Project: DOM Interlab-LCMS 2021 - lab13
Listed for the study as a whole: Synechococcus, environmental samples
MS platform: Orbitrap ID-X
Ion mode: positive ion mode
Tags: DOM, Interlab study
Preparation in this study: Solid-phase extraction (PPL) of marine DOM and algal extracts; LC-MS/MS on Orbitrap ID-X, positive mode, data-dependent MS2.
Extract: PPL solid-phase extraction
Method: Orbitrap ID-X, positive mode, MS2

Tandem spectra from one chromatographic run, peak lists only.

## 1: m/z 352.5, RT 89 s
m/z:
352.5 174.3 160.3 352.5 352.6 98.2 74.1 335.5 352.5 88.2 173.5 142.2 118.2 111.2 124.2 352.5 85.1 98.0 132.2
INTENSITY:
999 939 502 352 297 236 220 192 168 156 152 138 125 119 118 117 102 54 37

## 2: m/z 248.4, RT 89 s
m/z:
187.3 231.3 172.3 158.3 202.3 144.2 213.3 232.3 203.3 85.0 231.3 87.1 205.3 232.3 59.1 217.3 133.2 168.1 126.1 124.1 97.1 105.1 146.8 231.2 81.1 127.2 85.1 219.8 69.1
INTENSITY:
999 639 408 329 273 256 240 201 171 132 122 121 99 95 87 86 81 81 76 69 65 62 62 59 58 53 51 47 46

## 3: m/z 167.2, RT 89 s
m/z:
121.2 85.0 103.1 120.2 167.2 154.2 104.2 167.3 121.1 107.2 57.0 93.2 167.2 149.2 167.3 167.3 57.1 109.2 149.3 79.1 126.1 139.2 144.1 123.2 149.2 55.1
INTENSITY:
999 722 167 139 106 105 89 82 64 63 61 61 51 46 46 44 44 44 44 42 38 36 35 33 29 29

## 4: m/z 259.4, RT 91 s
m/z:
130.2 70.1 242.3 84.1 259.4 173.1 259.3 259.4 155.1 173.1 137.1 173.5 93.2 130.2 259.4 196.2 259.4 81.2 213.3 116.2 259.4 178.1 191.1 155.1
INTENSITY:
999 720 277 191 169 136 82 78 56 49 47 45 45 40 39 36 35 35 34 31 31 26 24 21

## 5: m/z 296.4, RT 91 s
m/z:
296.4 296.5 236.4 296.5 88.1 178.3 233.2 296.4 238.3 136.2 111.2 141.2 194.3 279.4 219.3 127.2 279.4 254.4 97.1 215.1 85.0 177.1 85.1 146.8 146.8 103.1 109.1 146.9 256.2
INTENSITY:
999 956 101 97 82 82 74 69 58 55 48 43 43 42 41 40 40 35 34 31 29 29 28 27 24 23 23 21 21

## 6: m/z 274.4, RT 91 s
m/z:
274.4 274.4 228.3 200.3 182.3 274.5 238.3 274.4 152.2 274.4 173.5 174.3 164.2 259.4 232.4 196.3 252.1 154.2
INTENSITY:
999 572 164 138 121 120 106 105 97 87 68 60 56 55 50 47 21 19

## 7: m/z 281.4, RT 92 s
m/z:
281.4 245.4 263.4 281.4 123.2 281.5 215.3 169.2 197.2 173.5 263.4 122.2 111.2 264.4 229.3 221.3 99.1 264.3 81.2 217.2 194.1 171.1 190.2 123.2 240.1
INTENSITY:
999 348 333 195 133 92 85 79 71 66 52 40 34 32 31 27 26 26 25 23 23 16 16 14 14

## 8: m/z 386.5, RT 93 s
m/z:
155.2 173.2 85.1 111.2 113.1 191.2 87.1 141.2 83.1 131.2 127.2 159.2 156.2 99.1 386.6 75.1 187.2 129.2 145.2 386.5 301.4 143.2 95.1 97.1 115.2 173.5 159.2 174.2 71.1 333.4 169.2 351.4 269.3 69.1
INTENSITY:
999 427 198 143 132 127 117 101 91 87 86 83 77 69 62 59 53 50 50 46 46 44 44 41 38 37 36 34 33 32 31 31 22 21

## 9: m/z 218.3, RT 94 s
m/z:
218.3 177.1 126.2 158.2 182.3 84.1 218.4 115.1 140.2 98.2 200.3 108.2 141.2 138.2 112.2 109.1 97.1 195.2 81.1 56.0 133.1 69.1 111.2 96.1 56.1 136.1 100.1 149.1 105.1 129.1 97.1 200.2 218.2 83.1
INTENSITY:
999 810 739 590 585 518 483 443 424 395 314 264 234 224 136 136 134 108 107 107 98 96 95 91 90 88 60 50 48 43 42 41 40 39

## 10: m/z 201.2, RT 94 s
m/z:
132.1 116.1 160.1 150.1 114.1 123.2 81.2 151.2 95.2 178.2 201.3 57.0 156.1 93.2 142.1 201.3 79.1 134.1 119.2 73.0 133.1 178.1 57.1 137.2 115.1 60.1 105.2 55.1 141.2 137.3 91.0 157.1 115.1 138.1 160.1 61.1
INTENSITY:
999 390 312 200 179 155 136 99 94 78 71 65 63 61 61 53 51 48 44 41 41 41 41 40 40 37 36 35 33 32 32 30 29 28 27 22

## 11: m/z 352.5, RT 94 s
m/z:
174.3 352.5 352.5 160.3 74.1 335.5 352.6 88.2 98.2 118.2 173.5 112.2 142.2 132.2 320.5 352.5 85.1 193.2
INTENSITY:
999 734 464 394 167 162 160 140 138 137 131 122 113 106 106 92 41 32

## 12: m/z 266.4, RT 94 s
m/z:
266.4 188.2 266.4 266.4 136.2 220.3 192.2 266.5 266.4 266.4 234.3 266.4 248.3 248.4 206.3 180.3 127.2 173.5 138.3 148.2 113.1
INTENSITY:
999 527 354 302 170 121 108 66 66 64 52 46 35 32 32 30 28 28 26 24 12

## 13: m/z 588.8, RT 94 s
m/z:
588.8 520.7 222.3 224.3 347.5 552.8 238.3 488.7 521.7 223.3 553.8 210.3 489.7 460.6 429.6 235.3 225.3 163.2 173.5 534.7 233.3 502.7 173.5 221.3 279.4 131.9 503.7 588.9 180.9 277.9 474.7 371.2 488.8
INTENSITY:
999 607 596 559 377 271 260 215 196 99 93 92 91 87 81 79 73 63 60 53 48 45 45 44 43 31 30 29 27 27 26 26 24

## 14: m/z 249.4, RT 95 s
m/z:
126.2 182.3 200.3 158.2 232.3 84.1 140.2 176.3 98.2 232.4 204.3 218.3 200.3 141.2 108.2 105.1 232.3 109.1 99.1 124.1 81.1 232.3 69.1
INTENSITY:
999 930 778 766 660 559 506 411 370 346 337 333 312 298 228 223 193 103 84 78 75 70 70

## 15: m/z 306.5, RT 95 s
m/z:
306.5 306.4 306.5 289.4 274.4 137.2 96.2 288.4 261.4 173.5 245.4 256.4 228.4 138.2 116.2 126.2 265.1 165.0 146.8 146.9 169.2 176.2 266.3 249.0
INTENSITY:
999 211 190 141 84 54 47 27 26 25 22 22 22 21 20 20 19 15 15 14 14 13 13 12

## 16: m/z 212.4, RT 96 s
m/z:
212.4 198.2 212.3 89.1 89.0 195.3 212.3 194.3 133.2 130.1 212.3 212.4 173.5 195.3 152.3 85.0 212.3 194.1 194.3 171.1 194.3 84.2 103.1 97.2 148.2 55.1 144.1 148.1 153.1 126.1 128.1 115.1 107.1 84.9 102.0 89.0
INTENSITY:
999 475 271 253 235 218 163 161 151 145 144 140 111 110 108 106 100 93 81 78 60 58 53 52 51 49 47 47 43 43 43 42 41 39 35 35

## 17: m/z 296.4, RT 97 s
m/z:
296.4 296.5 88.1 238.3 236.4 178.3 194.3 296.5 233.2 296.4 151.2 254.4 94.2 191.3 218.3 173.5 278.4 215.1 159.1 127.2 97.1 85.0 103.1 187.1
INTENSITY:
999 439 251 137 110 82 60 51 46 42 35 34 34 31 27 27 26 24 14 13 11 10 9 9

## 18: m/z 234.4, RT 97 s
m/z:
234.4 194.1 234.3 171.1 189.1 212.2 234.4 202.3 114.1 234.4 234.4 74.1 216.3 216.4 190.3 125.2 142.2 108.1 173.5 234.5 99.1 190.3 146.9 146.8 175.1 69.1 170.1 188.1 229.9
INTENSITY:
999 337 330 115 111 84 69 55 51 46 37 32 29 28 27 23 22 22 21 21 20 19 14 12 12 11 11 11 10

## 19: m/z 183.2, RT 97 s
m/z:
114.1 132.1 73.0 160.1 57.0 142.1 91.0 183.3 123.2 155.1 119.1 95.2 183.3 81.2 109.2 124.2 151.2 109.1 183.3 67.1 183.2
INTENSITY:
999 536 210 203 147 120 108 81 79 75 68 34 29 24 24 23 21 21 21 21 20

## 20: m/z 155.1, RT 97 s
m/z:
114.1 73.0 91.0 132.1 109.1 95.1 155.3 67.1 81.2 99.1 127.2 71.1 155.2 123.1 155.2 85.1
INTENSITY:
999 946 723 249 88 86 57 51 40 38 35 32 27 24 24 23

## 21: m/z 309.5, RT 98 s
m/z:
278.4 161.3 293.4 192.3 165.2 173.5 182.3 136.2 292.4 59.1 135.2 127.2 264.4 236.3 232.3 292.5 265.4 209.3 69.1 265.2 147.2
INTENSITY:
999 692 689 562 404 393 336 334 332 303 284 250 239 235 224 221 214 203 155 151 127

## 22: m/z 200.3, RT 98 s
m/z:
115.1 200.3 200.3 56.0 158.2 200.3 136.1 132.1 126.2 140.2 182.3 98.2 159.1 97.1 108.2 96.2 200.3 80.1 112.2 109.1 141.2 91.0 200.4 73.0 84.1 118.1 114.1 116.1 160.1 108.1 129.1 81.1 124.2 177.1 154.1 178.1
INTENSITY:
999 557 533 517 466 447 370 338 323 314 304 288 246 245 204 151 146 137 136 122 121 115 110 108 107 101 100 99 97 89 71 70 63 62 49 49

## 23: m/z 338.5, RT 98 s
m/z:
338.5 338.5 306.5 160.3 60.1 146.2 130.2 338.5 321.4 321.5 84.1 101.2 144.2 173.5 293.4 174.3 146.9 275.1 127.2 146.8 135.8 77.1 268.3 66.9
INTENSITY:
999 569 276 163 150 149 130 128 118 117 103 93 80 78 77 76 69 55 51 38 37 37 34 30

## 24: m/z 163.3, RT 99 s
m/z:
163.3 163.3 105.1 148.2 131.1 163.2 68.1 163.2 95.1 135.2 147.2 133.2 140.2 163.2 71.1 135.2 145.2 122.2 117.2 79.1 87.1 85.1 55.1 67.1 83.0 87.9 106.9 85.0
INTENSITY:
999 717 308 197 156 105 76 71 56 55 53 51 44 44 35 33 31 29 26 24 23 19 15 14 12 12 11 11

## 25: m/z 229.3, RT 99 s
m/z:
170.2 128.2 111.2 84.1 83.1 126.2 229.3 110.2 98.2 152.2 60.1 169.3 82.1 86.1 95.2 173.5 114.1 69.1 170.2
INTENSITY:
999 755 631 598 517 426 289 286 266 233 212 185 172 106 105 97 32 27 27

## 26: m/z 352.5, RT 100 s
m/z:
352.5 174.3 118.2 74.1 352.5 160.3 352.6 112.2 335.5 320.5 173.5 132.2 88.2 98.2 352.5 352.5 85.1 172.9 82.9
INTENSITY:
999 786 632 542 450 358 302 286 262 262 250 218 206 199 111 101 75 50 44

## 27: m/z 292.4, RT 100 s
m/z:
292.4 292.5 292.4 274.4 247.4 275.4 88.2 113.2 251.3 110.2 274.4 260.4 71.1 252.2 275.4 173.5 233.3 135.2 189.1 269.2 146.8 251.1 146.9 146.9 127.2 146.8 229.1 189.9 154.1
INTENSITY:
999 635 178 77 57 52 43 40 36 27 27 26 26 25 24 22 21 21 21 21 20 18 18 18 17 16 14 14 13

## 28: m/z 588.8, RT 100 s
m/z:
588.8 222.3 224.3 520.7 347.5 552.8 238.3 521.7 488.7 173.5 553.8 235.3 225.3 233.3 429.6 164.2 348.5 223.3 502.7 570.8 210.3 489.7 588.8 163.2 279.4 195.3 534.7 268.0 578.7 259.9
INTENSITY:
999 611 603 532 348 334 302 216 175 146 102 102 97 76 76 70 68 65 61 57 54 43 43 42 42 40 34 34 26 25

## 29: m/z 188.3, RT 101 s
m/z:
128.2 84.1 83.1 170.2 111.2 126.2 60.1 82.1 110.2 86.1 188.3 55.1 98.2 188.3 152.2 100.2 69.1 85.1 97.1 55.1 80.1 188.2
INTENSITY:
999 998 965 734 729 421 326 295 287 224 155 153 132 121 106 89 87 52 33 27 24 23

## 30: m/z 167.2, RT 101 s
m/z:
85.0 167.2 103.1 135.2 107.2 57.0 121.1 123.2 167.3 79.1 139.2 57.1 78.1 167.2 149.2 126.1 109.2 93.2 107.2 149.2 121.2 167.3 91.1 144.1 55.1
INTENSITY:
999 350 220 126 94 87 73 72 65 59 55 53 53 52 51 48 43 42 38 37 35 35 33 29 25

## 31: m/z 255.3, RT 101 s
m/z:
255.4 176.3 159.2 238.3 208.2 255.3 158.2 255.4 237.3 58.1 160.2 130.2 147.2 133.2 144.2 255.3 146.2 107.2 84.2 173.1 125.2 237.3 146.8 133.0 146.9
INTENSITY:
999 448 430 316 263 212 202 185 98 93 87 84 72 65 56 48 43 29 28 26 24 20 19 18 14

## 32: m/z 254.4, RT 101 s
m/z:
254.4 176.3 159.2 254.4 198.3 238.3 208.2 158.2 254.5 130.2 237.3 133.2 160.2 236.4 173.5 147.2 144.2 254.4 194.3 237.3 169.2 128.1 91.1 155.2
INTENSITY:
999 403 400 304 285 262 238 177 176 97 97 75 75 71 65 63 62 58 43 28 25 22 22 17

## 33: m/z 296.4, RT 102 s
m/z:
296.4 296.5 88.1 238.3 236.4 178.3 296.4 194.3 296.5 251.2 151.2 255.3 191.3 278.4 149.2 176.3 233.2 94.2 238.3 195.1 127.2 97.1 85.1
INTENSITY:
999 456 214 143 115 73 55 54 49 48 36 34 32 31 29 29 28 27 24 21 16 14 14

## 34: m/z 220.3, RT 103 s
m/z:
220.4 170.2 128.2 220.4 83.1 111.2 84.1 220.3 126.2 136.2 188.3 60.1 188.3 220.3 110.2 220.4 115.1 138.1 85.1 69.1
INTENSITY:
999 414 241 194 193 186 165 118 103 93 87 71 67 66 61 61 21 16 12 10

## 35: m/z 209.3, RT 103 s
m/z:
103.1 87.1 85.0 209.3 59.1 89.1 163.3 209.3 149.2 209.3 209.4 103.2 209.4 103.1 124.1 77.1 86.0 135.2 91.1 93.2 191.3 127.1 126.1 144.1 127.1 140.1 168.1 146.8 146.9 121.1 168.1 186.2 146.8
INTENSITY:
999 897 639 572 443 397 369 361 260 250 204 202 139 136 124 123 107 101 89 86 85 67 66 62 55 55 53 50 46 46 44 42 42

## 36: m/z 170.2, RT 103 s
m/z:
83.1 84.1 128.2 111.2 110.2 82.1 115.1 60.1 55.1 86.1 170.2 170.3 126.2 98.2 129.1 56.0 56.1 152.2 170.3 147.1 69.1 93.1 55.1 75.1 97.1 138.1
INTENSITY:
999 953 741 596 341 320 281 227 223 198 185 174 154 143 112 99 95 79 74 63 53 26 25 22 22 20

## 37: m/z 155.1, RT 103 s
m/z:
114.1 73.0 91.0 132.1 125.1 155.2 114.2 109.1 95.1 67.1 95.1 155.3 81.2 109.2 73.1 155.2 109.2 155.2 127.2 97.1 79.1 155.1
INTENSITY:
999 862 635 238 123 114 95 62 46 43 39 39 35 32 31 31 28 28 27 25 23 23

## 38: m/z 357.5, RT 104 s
m/z:
357.5 311.4 282.4 310.4 283.4 297.4 173.5 342.5 357.6 340.4 339.5 196.3 323.4 129.2 219.3 265.4 323.4 353.8 85.1
INTENSITY:
999 120 115 114 113 97 89 57 49 40 37 34 32 31 30 28 22 20 17

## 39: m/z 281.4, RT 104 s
m/z:
281.4 245.4 263.4 281.4 136.2 281.5 173.5 263.4 264.4 72.2 249.3 217.2 133.2 123.2 221.3 111.2 93.2 194.1 197.2 169.2 69.1 212.1
INTENSITY:
999 306 233 136 112 60 42 40 29 25 25 24 24 23 22 21 19 17 17 16 14 13

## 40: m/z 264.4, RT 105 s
m/z:
264.4 264.4 246.4 264.5 218.3 228.3 203.3 173.5 196.3 200.3 214.3 246.4 232.3 178.3 83.1 84.1 154.2 85.1 196.2
INTENSITY:
999 681 379 178 157 78 61 45 42 39 38 33 27 25 25 23 19 13 11
